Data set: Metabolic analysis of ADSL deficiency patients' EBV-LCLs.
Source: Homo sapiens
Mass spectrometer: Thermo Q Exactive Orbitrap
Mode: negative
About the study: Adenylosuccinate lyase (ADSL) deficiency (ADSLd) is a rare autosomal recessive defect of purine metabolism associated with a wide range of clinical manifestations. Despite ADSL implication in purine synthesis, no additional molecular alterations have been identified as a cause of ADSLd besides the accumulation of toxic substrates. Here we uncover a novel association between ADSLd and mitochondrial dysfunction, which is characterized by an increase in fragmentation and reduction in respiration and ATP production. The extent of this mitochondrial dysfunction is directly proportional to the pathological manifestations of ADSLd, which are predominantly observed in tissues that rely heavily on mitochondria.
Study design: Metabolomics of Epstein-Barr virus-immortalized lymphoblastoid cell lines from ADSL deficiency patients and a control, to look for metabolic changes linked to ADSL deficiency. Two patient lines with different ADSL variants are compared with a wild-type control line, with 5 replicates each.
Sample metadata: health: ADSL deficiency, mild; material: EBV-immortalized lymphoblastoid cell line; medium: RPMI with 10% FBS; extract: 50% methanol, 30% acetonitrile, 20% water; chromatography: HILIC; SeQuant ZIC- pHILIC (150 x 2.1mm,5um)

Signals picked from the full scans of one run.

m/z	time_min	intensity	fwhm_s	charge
84.009	0.23	8.0e5	29	-
93.035	0.38	3.8e6	9	-
93.035	0.48	3.7e6	10	-
121.030	0.48	8.5e5	15	-
121.030	0.57	8.5e5	14	-
93.035	0.65	3.8e6	9	-
138.020	0.65	9.7e5	25	-
94.981	0.74	5.4e6	6	-
84.009	0.74	7.7e5	16	-
94.981	0.86	5.6e6	8	-
91.022	0.86	1.8e6	22	-
84.009	0.86	7.4e5	11	-
138.020	0.91	9.1e5	6	-
172.958	0.93	1.6e6	28	-
121.030	0.99	8.2e5	8	-
91.022	1.12	1.7e6	8	-
885.552	1.24	3.5e6	9	1
788.549	1.24	2.1e6	9	1
836.546	1.24	1.8e6	9	1
834.531	1.24	1.5e6	9	1
747.520	1.24	1.5e6	10	1
812.547	1.24	8.7e5	9	1
883.536	1.24	8.0e5	10	1
293.180	1.28	8.8e6	9	1
325.185	1.28	3.4e6	10	1
339.200	1.28	2.2e6	9	1
337.206	1.28	1.2e6	9	1
353.201	1.28	1.2e6	10	1
381.232	1.28	8.5e5	10	1
265.148	1.31	3.8e7	9	1
311.169	1.31	3.7e6	10	1
309.174	1.31	1.8e6	10	1
655.423	1.31	1.5e6	11	1
297.153	1.31	1.1e6	9	1
766.536	1.31	1.1e6	20	1
746.515	1.31	9.2e5	16	-
283.264	1.33	4.4e6	11	1
281.249	1.33	1.2e6	26	1
722.515	1.33	7.8e5	15	1
742.541	1.33	7.3e5	20	1
